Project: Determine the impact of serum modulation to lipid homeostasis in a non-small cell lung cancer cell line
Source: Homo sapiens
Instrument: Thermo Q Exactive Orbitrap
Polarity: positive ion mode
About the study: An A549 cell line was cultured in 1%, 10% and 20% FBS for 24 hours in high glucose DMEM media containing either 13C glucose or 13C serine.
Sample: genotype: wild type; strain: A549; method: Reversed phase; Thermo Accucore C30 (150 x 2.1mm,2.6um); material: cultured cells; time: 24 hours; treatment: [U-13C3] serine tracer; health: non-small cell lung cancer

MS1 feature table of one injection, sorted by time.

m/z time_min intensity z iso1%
1055.296 19.49 8.1e4 - -
780.213 19.49 7.9e4 - -
700.572 19.50 1.3e5 - -
870.555 19.50 1.1e5 - -
235.119 19.50 9.5e4 - -
1188.373 19.51 2.6e5 - -
807.635 19.51 2.0e5 1 46
662.535 19.51 1.5e5 - -
688.551 19.51 1.3e5 - -
537.489 19.51 1.3e5 - -
240.232 19.51 8.9e4 - -
343.105 19.51 8.8e4 - -
796.585 19.52 5.9e5 1 59
520.436 19.52 9.1e4 - -
729.607 19.52 8.2e4 - -
716.200 19.52 8.1e4 - -
572.524 19.53 3.4e5 1 42
577.479 19.53 2.2e5 1 39
563.504 19.53 1.6e5 - -
837.682 19.53 1.4e5 1 64
647.501 19.53 1.4e5 - -
299.258 19.53 8.7e4 - -
738.734 19.54 1.2e5 - -
668.561 19.54 8.0e4 - -
332.119 19.54 8.0e4 - -
603.496 19.55 3.8e5 1 40
642.546 19.55 3.5e5 1 39
385.273 19.55 2.0e5 - -
786.637 19.56 2.0e5 1 54
1205.314 19.56 1.9e5 - -
1204.312 19.56 1.6e5 - -
626.573 19.56 1.0e5 - -
325.273 19.56 9.8e4 - -
586.545 19.57 1.2e5 - -
778.232 19.57 7.9e4 - -
631.603 19.58 6.4e5 1 38
624.502 19.58 4.5e5 1 42
624.556 19.58 3.8e5 1 40
602.566 19.58 2.3e5 - -
629.512 19.58 1.7e5 - -
607.520 19.58 1.1e5 - -
262.165 19.58 8.1e4 - -
1206.312 19.58 1.8e5 1 85
800.643 19.58 1.5e5 - -
1194.068 19.58 9.3e4 1 87
756.636 19.58 8.1e4 - -
533.541 19.59 9.3e4 - -
772.275 19.60 4.1e5 1 71
714.588 19.60 2.1e5 1 56
908.649 19.60 1.0e5 - -
537.395 19.60 8.9e4 - -
894.242 19.60 8.4e4 - -
685.435 19.61 1.2e5 - -
719.544 19.62 1.2e5 - -
329.157 19.62 8.8e4 - -
670.598 19.63 1.4e5 - -
892.244 19.63 1.2e5 1 76
802.574 19.64 1.4e5 1 57
310.143 19.65 8.1e4 - -
774.601 19.66 2.8e5 - -
767.939 19.66 1.1e5 2 86
776.558 19.67 3.4e5 - -
763.659 19.67 2.4e5 1 34
505.423 19.67 1.1e5 - -
582.593 19.67 8.0e4 - -
757.586 19.68 1.6e5 - -
310.310 19.68 1.3e5 - -
282.279 19.68 1.1e5 - -
768.943 19.68 1.0e5 - -
483.441 19.68 9.5e4 - -
670.578 19.68 9.5e4 - -
603.522 19.68 7.7e4 - -
798.539 19.69 1.1e5 - -
500.468 19.69 8.2e4 - -
761.654 19.70 2.7e5 1 62
665.490 19.70 1.7e5 1 58
672.593 19.71 3.5e5 1 43
662.573 19.71 2.1e5 1 37
385.274 19.71 1.3e5 - -
831.690 19.71 1.3e5 - -
734.738 19.71 1.0e5 1 57
383.400 19.71 9.8e4 - -
535.502 19.71 7.7e4 - -
829.680 19.72 4.4e5 - -
821.651 19.72 2.0e5 - -
712.609 19.72 1.5e5 1 47
868.669 19.72 1.2e5 - -
1265.845 19.72 1.1e5 1 75
667.527 19.73 8.0e4 - -
846.637 19.74 1.9e5 - -
804.590 19.74 1.3e5 - -
271.115 19.74 8.8e4 - -
614.179 19.74 7.7e4 - -
623.501 19.75 4.7e5 1 48
738.625 19.75 1.2e5 - -
508.189 19.75 9.5e4 - -
361.274 19.76 6.4e5 1 20
694.707 19.76 2.2e5 1 50
552.516 19.76 1.9e5 - -
691.527 19.76 1.7e5 1 41
